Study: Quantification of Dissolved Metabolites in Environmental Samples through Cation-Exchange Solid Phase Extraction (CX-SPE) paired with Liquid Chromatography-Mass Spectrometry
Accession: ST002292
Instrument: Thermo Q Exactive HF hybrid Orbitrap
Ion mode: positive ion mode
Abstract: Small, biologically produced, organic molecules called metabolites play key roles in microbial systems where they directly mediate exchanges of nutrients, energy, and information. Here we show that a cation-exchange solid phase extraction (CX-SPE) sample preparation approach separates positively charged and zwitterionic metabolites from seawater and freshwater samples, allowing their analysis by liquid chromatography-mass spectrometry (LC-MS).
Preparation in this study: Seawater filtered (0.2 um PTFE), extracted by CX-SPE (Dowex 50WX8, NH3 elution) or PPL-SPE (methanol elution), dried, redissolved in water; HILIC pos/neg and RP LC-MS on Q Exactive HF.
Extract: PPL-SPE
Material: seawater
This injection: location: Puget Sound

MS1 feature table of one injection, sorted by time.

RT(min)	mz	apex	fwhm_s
0.04	159.011	1.9e5	4
0.04	136.022	1.7e5	17
0.04	186.022	1.5e5	4
0.04	105.070	1.4e5	4
0.04	89.060	1.4e5	5
0.04	109.101	9.7e4	8
0.04	111.117	5.4e4	6
0.07	226.053	1.9e5	7
0.09	97.040	2.0e5	5
0.09	166.097	1.8e5	3
0.09	135.079	1.8e5	3
0.09	115.050	1.6e5	5
0.09	108.056	1.5e5	3
0.09	103.051	1.4e5	5
0.09	101.035	9.5e4	4
0.09	127.050	9.1e4	7
0.09	135.066	8.6e4	5
0.09	150.066	8.5e4	5
0.09	134.071	8.4e4	3
0.09	184.042	6.4e4	6
0.09	217.083	5.0e4	6
0.11	95.024	1.7e5	4
0.11	128.071	5.9e4	7
0.11	139.050	4.6e4	85
0.12	116.107	2.1e5	6
0.12	86.097	1.9e5	8
0.12	156.150	1.7e5	5
0.12	117.139	1.5e5	6
0.12	89.035	1.3e5	7
0.12	130.086	1.3e5	6
0.12	157.134	1.0e5	5
0.12	98.060	9.8e4	8
0.12	520.355	9.2e4	6
0.12	131.118	6.8e4	6
0.12	144.138	6.1e4	85
0.12	122.060	5.5e4	11
0.12	128.107	5.3e4	14
0.14	396.394	1.5e5	6
0.14	89.071	1.5e5	8
0.14	129.066	1.4e5	32
0.14	297.049	9.2e4	13
0.14	256.132	8.8e4	8
0.14	533.350	5.7e4	6
0.14	394.189	5.6e4	6
0.14	358.233	4.7e4	16
0.14	398.265	4.0e4	11
0.16	398.125	8.8e4	17
0.16	154.990	6.2e4	6
0.16	60.081	5.8e4	18
0.16	60.067	5.3e4	40
0.16	113.964	4.8e4	5
0.16	336.147	4.2e4	20
0.16	256.263	3.7e4	12
0.16	179.035	2.2e4	8
0.17	273.253	1.9e4	4
0.17	364.211	1.9e4	12
0.19	252.138	4.4e4	16
0.19	310.310	3.7e4	17
0.19	224.100	3.6e4	18
0.19	352.260	3.0e4	16
0.19	121.029	2.7e4	32
0.19	409.104	2.6e4	11
0.19	245.078	2.5e4	64
0.19	150.112	2.2e4	38
0.19	371.327	2.0e4	7
0.21	136.971	1.7e5	25
0.21	336.326	5.0e4	83
0.21	302.138	3.8e4	72
0.21	209.128	3.7e4	17
0.21	78.956	2.6e4	79
0.21	93.034	2.6e4	83
0.22	138.969	1.6e5	24
0.22	89.108	7.5e4	80
0.22	391.190	2.2e4	6
0.25	62.982	1.5e5	80
0.25	90.011	4.7e4	27
0.25	106.065	2.2e4	36
0.25	120.056	1.9e4	9
0.27	282.030	8.2e4	80
0.27	323.056	4.5e4	35
0.27	198.149	2.1e4	12
0.27	247.166	2.0e4	20
0.27	249.123	1.9e4	18
0.29	80.948	6.1e4	84
0.29	288.290	4.6e4	87
0.29	164.007	3.7e4	78
0.29	357.967	2.1e4	11
0.29	212.164	1.8e4	7
0.30	91.051	1.1e5	79
0.30	135.102	3.1e4	76
0.30	130.065	2.6e4	36
0.30	335.978	2.0e4	15
0.30	164.082	1.9e4	11
0.32	214.099	1.7e5	20
0.32	108.081	5.9e4	31
0.32	663.453	2.3e4	19
0.33	302.244	4.4e4	20
0.33	229.118	2.9e4	76
0.33	227.183	2.0e4	21
0.33	255.207	1.8e4	8
0.35	405.053	8.6e4	89
0.35	193.095	6.2e4	84
0.35	343.295	5.8e4	84
0.35	101.079	2.9e4	45
0.35	399.972	2.6e4	50
0.35	304.248	2.6e4	24
0.35	243.149	2.5e4	79
0.35	298.176	2.4e4	27
0.35	234.185	2.3e4	17
0.35	252.025	2.2e4	13
0.35	394.234	2.1e4	9
0.35	152.107	1.8e4	16
0.37	212.033	1.3e5	79
0.37	292.035	9.8e4	78
0.37	355.102	4.9e4	31
0.37	401.248	3.5e4	19
0.37	407.050	3.4e4	80
0.37	506.039	2.8e4	71
0.37	467.147	2.7e4	70
0.37	416.215	2.3e4	20
0.37	177.113	2.1e4	67
0.37	493.327	1.9e4	15
0.37	275.117	1.9e4	7
0.37	163.087	1.8e4	10
0.38	444.380	1.7e5	83
0.38	294.952	6.5e4	77
0.38	290.269	6.0e4	88
0.38	313.996	5.2e4	82
0.38	505.221	4.4e4	82
0.38	412.390	4.0e4	80
0.38	449.337	3.3e4	81
0.38	252.048	2.4e4	73
0.38	319.055	2.3e4	68
0.38	314.017	2.2e4	34
0.38	314.179	2.1e4	25
0.38	115.076	2.0e4	23
0.38	251.055	1.8e4	7
0.40	231.134	5.0e4	83
0.40	144.927	3.6e4	57
0.40	329.280	3.5e4	79
0.40	506.205	3.0e4	76
0.40	130.134	2.4e4	12
0.40	141.113	2.0e4	11
0.40	179.035	1.8e4	8
0.42	88.113	1.3e5	80
0.42	397.974	5.0e4	80
0.42	179.064	3.0e4	75
0.42	398.994	2.2e4	9
0.43	246.243	4.4e4	83
0.43	186.221	3.6e4	83
0.43	137.071	2.6e4	75
0.45	149.117	2.1e4	37
0.45	140.071	1.8e4	9
0.46	416.021	2.0e4	14
0.48	149.014	2.1e4	16
0.50	120.056	2.8e4	18
0.50	239.149	2.6e4	75
0.50	207.124	2.2e4	76
0.50	226.108	2.1e4	12
0.50	150.128	2.0e4	19
0.51	148.112	4.3e4	40
0.51	131.162	2.8e4	80
0.51	217.089	2.3e4	54
0.51	340.348	2.3e4	11
0.53	166.975	6.8e4	80
0.53	220.169	2.8e4	18
0.53	251.985	2.6e4	74
0.54	256.059	5.8e4	61
0.54	286.249	4.0e4	79
0.54	512.503	2.8e4	76
0.54	181.097	2.5e4	61
0.54	313.143	2.3e4	44
0.54	149.060	1.9e4	40
0.56	113.091	5.0e4	86
0.56	406.056	2.4e4	55
0.56	217.107	2.1e4	24
0.56	178.986	2.1e4	28
0.56	135.032	2.1e4	12
0.56	410.183	2.1e4	17
0.56	135.067	2.0e4	23
0.56	164.136	1.9e4	15
0.58	422.202	1.9e4	24
0.59	410.375	1.9e4	9
0.59	170.027	1.8e4	21
0.61	406.222	2.2e4	7
0.62	140.143	2.5e4	26
0.64	105.045	1.4e5	20
0.64	126.077	3.5e4	10
0.64	89.060	2.2e4	68
0.64	141.113	1.9e4	9
0.64	394.233	1.8e4	24
0.64	164.082	1.8e4	14
0.66	106.053	9.2e4	453
0.66	210.185	2.8e4	44
0.66	229.199	2.5e4	72
0.66	416.214	2.1e4	4
0.66	101.035	2.1e4	31
0.66	421.048	2.0e4	40
0.66	209.013	2.0e4	19
0.67	105.070	1.9e4	20
